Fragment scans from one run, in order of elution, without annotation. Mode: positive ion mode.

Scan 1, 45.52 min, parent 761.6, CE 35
mz        Abund
===================
280.8     94
363.1     232
443.2     205
478.3     520
479.1     201
496.6     569
497.3     260
499.0     176
504.6     361
505.5     478
523.3     202
548.9     1000
579.3     189
631.4     122
645.2     231
663.6     315
722.8     503
743.7     130

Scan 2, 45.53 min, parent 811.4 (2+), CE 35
mz        Abund
===================
308.3     40
666.2     119
666.9     57
680.4     682
681.4     38
723.0     214
728.1     70
736.7     1000
737.5     293
788.5     290
793.7     103
1065.5    47
1066.5    86
1164.5    76
1165.6    193
1166.6    77
1221.7    38
1222.6    98

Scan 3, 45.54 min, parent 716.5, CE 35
mz        Abund
===================
575.4     1000

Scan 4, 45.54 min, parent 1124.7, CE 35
mz        Abund
===================
995.6     78
1038.6    45
1066.0    220
1066.7    1000
1096.7    37
1106.6    285

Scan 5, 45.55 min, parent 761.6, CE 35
mz        Abund
===================
265.3     301
365.3     289
379.9     224
417.7     625
439.1     298
439.8     360
478.5     333
496.4     435
497.4     196
504.3     1000
505.5     635
522.6     243
575.4     245
578.6     275
620.4     212
631.1     549
696.8     340
701.3     188

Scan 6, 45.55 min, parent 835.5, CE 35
mz        Abund
===================
553.4     102
591.9     102
673.9     84
682.2     128
683.0     129
688.1     125
696.2     796
697.1     202
743.8     89
752.3     128
753.2     263
794.6     874
795.8     159
803.2     1000
804.2     113
817.6     190
818.3     114
825.5     177

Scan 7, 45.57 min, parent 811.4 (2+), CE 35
mz        Abund
===================
666.3     161
680.2     431
681.0     178
722.8     135
723.5     59
728.1     83
736.8     1000
737.5     325
788.5     215
793.6     96
995.6     50
1065.5    43
1066.4    72
1164.5    73
1165.5    184
1166.6    40
1222.6    77
1223.6    33

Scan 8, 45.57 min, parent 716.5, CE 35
mz        Abund
===================
575.4     1000

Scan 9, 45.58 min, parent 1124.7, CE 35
mz        Abund
===================
995.6     60
1038.6    40
1065.9    137
1066.6    1000
1096.6    43
1106.6    259

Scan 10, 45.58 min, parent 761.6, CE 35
mz        Abund
===================
446.2     141
478.1     230
479.6     147
480.9     287
496.2     688
504.5     1000
522.2     369
523.5     281
549.0     401
554.5     412
555.1     299
576.5     160
585.6     160
631.4     152
644.4     284
657.6     555
705.3     336
725.8     121

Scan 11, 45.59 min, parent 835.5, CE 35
mz        Abund
===================
472.5     86
643.1     90
682.5     144
696.1     245
707.0     106
716.5     111
722.9     82
731.8     109
738.8     256
752.8     932
753.7     92
759.6     97
794.3     773
802.9     1000
804.6     82
808.5     94
817.5     75
818.3     126

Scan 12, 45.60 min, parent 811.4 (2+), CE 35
mz        Abund
===================
666.1     193
680.2     656
681.0     128
722.6     181
723.4     64
728.0     88
736.3     454
736.9     1000
788.1     240
788.9     68
793.2     96
793.9     77
1065.5    86
1066.4    78
1164.5    182
1165.5    170
1221.5    59
1222.5    69

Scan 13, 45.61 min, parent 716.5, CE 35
mz        Abund
===================
575.4     1000

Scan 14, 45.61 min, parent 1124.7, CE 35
mz        Abund
===================
995.6     66
1038.6    39
1065.7    79
1066.6    1000
1096.5    41
1106.6    244

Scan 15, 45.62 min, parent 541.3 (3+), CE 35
mz        Abund
===================
491.3     112
497.6     38
509.7     83
525.5     57
680.0     77
736.5     1000
737.4     47

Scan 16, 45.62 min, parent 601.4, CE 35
mz        Abund
===================
225.1     145
263.1     95
285.5     107
287.6     99
349.2     105
361.2     286
363.1     145
379.3     106
445.5     215
460.8     92
467.6     89
473.2     109
480.3     158
547.4     90
565.5     184
569.6     105
583.4     1000
584.1     105

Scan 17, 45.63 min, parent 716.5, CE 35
mz        Abund
===================
575.4     1000

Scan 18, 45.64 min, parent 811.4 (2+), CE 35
mz        Abund
===================
666.0     154
679.8     278
680.5     349
722.6     119
727.7     59
736.6     1000
737.4     171
787.8     105
788.5     124
793.2     65
794.0     42
994.4     44
1065.5    63
1066.5    40
1164.5    155
1165.5    120
1221.6    66
1222.6    53

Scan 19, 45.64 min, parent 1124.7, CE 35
mz        Abund
===================
995.6     79
1038.7    47
1066.0    174
1066.6    1000
1096.6    37
1106.6    274

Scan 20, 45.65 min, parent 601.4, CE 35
mz        Abund
===================
225.2     98
253.3     96
263.2     84
279.3     71
283.3     102
323.2     72
331.2     77
353.4     111
381.4     95
415.5     161
429.3     90
437.4     82
509.4     85
511.1     75
521.3     74
565.4     450
583.3     1000
584.0     96

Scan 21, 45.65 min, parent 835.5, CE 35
mz        Abund
===================
335.1     177
373.2     174
478.3     190
553.7     285
578.4     183
625.7     219
645.5     187
695.9     551
735.4     212
751.9     281
752.9     1000
789.6     269
794.2     779
802.8     794
803.7     967
811.0     334
817.8     663
825.7     389

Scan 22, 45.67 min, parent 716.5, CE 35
mz        Abund
===================
575.4     1000

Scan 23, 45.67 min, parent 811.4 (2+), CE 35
mz        Abund
===================
666.3     140
667.0     43
680.4     908
723.0     199
728.5     73
736.7     1000
737.5     301
788.6     243
793.3     71
794.3     74
995.4     43
1065.4    43
1066.5    67
1164.5    92
1165.5    230
1166.6    76
1221.8    38
1222.6    49

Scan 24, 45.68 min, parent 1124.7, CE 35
mz        Abund
===================
995.7     65
1038.6    41
1065.9    142
1066.6    1000
1096.6    36
1106.6    285

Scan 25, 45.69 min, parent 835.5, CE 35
mz        Abund
===================
542.6     123
579.5     131
626.4     78
638.1     76
682.4     189
695.9     280
715.3     97
738.9     214
745.1     122
753.0     191
781.2     129
794.2     579
795.0     145
803.0     1000
811.9     241
817.4     235
818.3     92
826.2     104

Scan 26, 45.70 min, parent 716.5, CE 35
mz        Abund
===================
575.4     1000

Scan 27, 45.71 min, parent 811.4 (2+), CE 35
mz        Abund
===================
666.2     183
680.2     561
680.9     246
722.8     173
723.6     55
727.6     38
728.3     42
736.8     1000
737.4     320
788.5     249
793.7     84
995.4     57
1065.5    43
1066.5    89
1164.5    82
1165.5    174
1166.4    61
1222.6    66

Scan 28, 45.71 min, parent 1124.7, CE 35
mz        Abund
===================
995.7     68
1066.5    1000
1096.7    33
1106.6    249

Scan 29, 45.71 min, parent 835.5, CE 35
mz        Abund
===================
469.2     129
505.6     184
514.1     123
554.2     327
579.3     244
696.2     764
696.8     349
739.1     176
752.6     1000
753.3     832
754.0     214
789.5     248
794.1     745
794.9     179
802.7     824
803.3     612
811.9     185
818.5     167

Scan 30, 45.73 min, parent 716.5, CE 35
mz        Abund
===================
575.4     1000

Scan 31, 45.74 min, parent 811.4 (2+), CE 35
mz        Abund
===================
666.2     96
680.2     414
680.9     140
722.8     115
736.8     1000
788.5     188
793.2     42
794.0     56
995.5     37
1065.5    45
1066.5    68
1164.5    88
1165.5    135
1166.5    54
1221.6    37
1222.5    42

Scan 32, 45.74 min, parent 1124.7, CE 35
mz        Abund
===================
995.6     59
1038.5    42
1066.5    1000
1096.6    33
1106.6    283

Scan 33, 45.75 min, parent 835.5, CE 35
mz        Abund
===================
480.5     103
513.6     169
548.1     168
553.7     135
636.4     170
683.4     105
696.4     427
738.7     119
752.8     1000
753.6     155
794.2     649
795.3     368
799.6     128
802.8     980
803.8     328
810.8     130
817.3     154
820.9     110

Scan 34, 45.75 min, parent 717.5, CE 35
mz        Abund
===================
575.6     148
576.4     1000

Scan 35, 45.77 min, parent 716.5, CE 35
mz        Abund
===================
575.4     1000

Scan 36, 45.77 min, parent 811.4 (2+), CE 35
mz        Abund
===================
666.2     198
667.1     38
680.2     518
680.9     112
722.9     157
728.0     53
736.8     1000
737.4     289
788.4     177
789.1     92
793.5     81
995.5     35
1065.6    55
1066.5    68
1164.5    90
1165.5    206
1166.6    41
1222.5    92

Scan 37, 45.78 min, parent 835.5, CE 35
mz        Abund
===================
553.7     188
674.0     159
688.1     151
695.8     145
696.6     412
707.2     172
738.9     231
740.5     148
744.4     106
753.1     459
754.2     137
794.4     372
795.0     151
800.4     195
802.9     1000
804.0     214
817.2     324
818.1     171

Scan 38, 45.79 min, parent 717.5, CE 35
mz        Abund
===================
575.8     307
576.5     1000

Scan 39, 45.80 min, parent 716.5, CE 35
mz        Abund
===================
575.4     1000

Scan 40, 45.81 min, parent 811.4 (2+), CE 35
mz        Abund
===================
666.2     151
679.7     159
680.5     495
722.8     132
736.7     1000
737.5     264
788.2     187
788.9     56
793.2     77
794.0     59
994.5     40
1065.5    59
1066.5    64
1164.4    125
1165.5    157
1166.4    52
1221.6    52
1222.6    62

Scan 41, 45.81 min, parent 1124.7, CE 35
mz        Abund
===================
995.6     66
1038.6    36
1066.6    1000
1106.7    246

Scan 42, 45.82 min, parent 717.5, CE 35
mz        Abund
===================
575.6     140
576.5     1000

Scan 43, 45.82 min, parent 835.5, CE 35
mz        Abund
===================
472.3     151
478.3     200
548.4     206
585.3     167
623.8     122
687.6     287
696.6     473
739.0     115
744.2     242
753.1     649
785.9     113
794.3     1000
800.1     106
802.8     683
803.6     357
808.8     268
811.1     134
817.6     356

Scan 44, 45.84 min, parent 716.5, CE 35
mz        Abund
===================
575.4     1000

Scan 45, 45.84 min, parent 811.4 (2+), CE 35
mz        Abund
===================
666.2     101
666.9     42
680.3     436
681.0     123
723.0     158
728.2     59
736.3     117
737.0     1000
788.5     180
793.2     50
794.0     61
1065.5    48
1066.5    66
1164.5    73
1165.6    171
1166.6    57
1221.5    38
1222.5    56

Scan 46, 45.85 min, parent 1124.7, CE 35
mz        Abund
===================
995.5     74
1038.8    31
1066.5    1000
1096.7    37
1106.6    239

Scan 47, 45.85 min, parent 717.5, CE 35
mz        Abund
===================
575.7     227
576.5     1000

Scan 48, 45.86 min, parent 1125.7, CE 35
mz        Abund
===================
996.5     75
1039.6    46
1066.7    136
1067.6    1000
1097.6    40
1107.6    274

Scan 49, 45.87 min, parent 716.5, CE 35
mz        Abund
===================
575.4     1000

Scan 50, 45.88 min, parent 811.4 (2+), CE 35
mz        Abund
===================
666.3     111
667.0     44
679.9     167
680.5     512
681.4     32
722.6     67
723.2     158
728.0     80
736.8     1000
737.5     378
788.5     196
793.6     128
1066.5    77
1164.6    125
1165.6    208
1166.6    62
1221.6    40
1222.7    92

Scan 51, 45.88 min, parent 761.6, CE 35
mz        Abund
===================
361.2     305
395.6     149
478.4     1000
496.3     677
497.3     257
504.3     862
505.4     557
522.3     218
553.7     357
576.4     146
577.3     259
578.3     244
619.2     151
631.3     223
686.7     247
701.3     359
702.4     157
743.2     369

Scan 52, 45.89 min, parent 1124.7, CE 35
mz        Abund
===================
995.5     72
1038.5    47
1066.5    1000
1096.7    42
1106.6    218

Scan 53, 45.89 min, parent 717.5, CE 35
mz        Abund
===================
575.8     215
576.5     1000

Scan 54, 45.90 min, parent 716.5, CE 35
mz        Abund
===================
575.4     1000

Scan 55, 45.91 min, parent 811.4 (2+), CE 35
mz        Abund
===================
665.8     42
666.5     104
680.2     473
680.9     127
722.6     128
723.5     40
736.7     1000
737.5     240
788.2     180
789.0     43
793.5     91
995.5     37
1065.4    45
1066.4    63
1164.5    102
1165.5    160
1166.5    43
1222.6    65

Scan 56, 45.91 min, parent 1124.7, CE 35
mz        Abund
===================
995.7     50
1066.6    1000
1096.7    33
1106.6    228

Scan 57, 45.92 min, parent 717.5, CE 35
mz        Abund
===================
575.7     145
576.4     1000

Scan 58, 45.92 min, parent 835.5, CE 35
mz        Abund
===================
548.4     227
554.5     104
682.8     189
688.5     115
696.2     878
697.0     210
709.9     124
752.6     576
753.4     301
791.5     159
794.1     210
794.9     163
795.5     155
802.8     1000
803.7     170
812.2     111
817.4     486
818.4     304

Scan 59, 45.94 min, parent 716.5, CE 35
mz        Abund
===================
575.4     1000

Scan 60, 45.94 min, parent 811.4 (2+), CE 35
mz        Abund
===================
666.4     121
680.2     408
680.9     117
723.1     126
728.0     64
736.3     134
737.0     1000
737.9     32
788.3     145
789.1     41
793.3     48
794.1     51
1065.4    44
1066.5    49
1164.5    73
1165.5    143
1166.6    42
1222.5    68

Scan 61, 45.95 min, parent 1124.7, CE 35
mz        Abund
===================
995.6     76
1038.5    50
1065.8    125
1066.6    1000
1067.5    31
1096.6    40
1106.6    305

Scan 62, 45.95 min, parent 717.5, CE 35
mz        Abund
===================
575.7     198
576.4     1000

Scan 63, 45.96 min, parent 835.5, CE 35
mz        Abund
===================
504.9     233
548.3     247
574.1     168
579.5     213
592.2     239
682.1     188
696.2     491
697.1     255
752.8     821
753.5     229
794.3     647
794.9     289
802.8     1000
803.8     406
808.6     183
812.0     243
817.0     323
818.1     394

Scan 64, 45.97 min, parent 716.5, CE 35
mz        Abund
===================
575.4     1000

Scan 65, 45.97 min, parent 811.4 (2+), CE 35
mz        Abund
===================
666.1     112
666.9     51
679.7     103
680.5     460
722.7     110
723.5     96
728.0     74
736.8     1000
737.5     271
788.4     225
794.0     65
1065.5    46
1066.6    73
1164.7    88
1165.6    179
1166.7    55
1221.9    56
1222.6    72

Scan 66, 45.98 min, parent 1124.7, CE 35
mz        Abund
===================
995.6     108
1038.5    62
1066.0    360
1066.6    1000
1096.6    51
1106.6    337

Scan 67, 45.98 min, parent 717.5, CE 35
mz        Abund
===================
575.6     182
576.4     1000

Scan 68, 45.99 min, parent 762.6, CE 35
mz        Abund
===================
325.0     352
387.2     330
480.0     805
498.6     524
506.5     600
508.5     298
523.7     438
595.4     361
600.3     672
603.9     1000
621.3     263
622.7     692
681.2     805
697.9     289
702.4     374
713.5     365
730.9     429
744.7     920

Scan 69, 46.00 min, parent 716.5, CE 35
mz        Abund
===================
575.5     1000

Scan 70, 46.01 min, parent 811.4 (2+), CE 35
mz        Abund
===================
308.2     30
666.2     128
666.9     32
680.4     526
723.0     140
728.0     40
736.9     1000
737.9     39
788.5     219
793.6     104
995.4     34
1066.4    73
1164.6    66
1165.5    128
1166.5    61
1222.6    72

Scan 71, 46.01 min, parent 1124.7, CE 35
mz        Abund
===================
995.7     60
1038.6    40
1066.5    1000
1096.7    31
1106.6    244

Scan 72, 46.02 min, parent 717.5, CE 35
mz        Abund
===================
576.3     1000

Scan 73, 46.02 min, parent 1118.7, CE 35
mz        Abund
===================
431.8     181
600.1     224
634.6     101
655.2     81
799.4     256
876.6     652
877.8     134
880.4     279
890.7     273
962.7     182
988.8     171
996.0     252
1001.6    496
1075.7    1000
1076.8    543
1089.8    776
1090.6    75
1091.7    611

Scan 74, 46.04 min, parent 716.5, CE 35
mz        Abund
===================
575.4     1000

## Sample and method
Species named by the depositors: Spinacia oleracea
Instrument: LTQ-FT (Thermo Fisher Scientific)
Sample: tissue: leaf; organism: Spinacia oleracea; cultivar: Nihon
Study: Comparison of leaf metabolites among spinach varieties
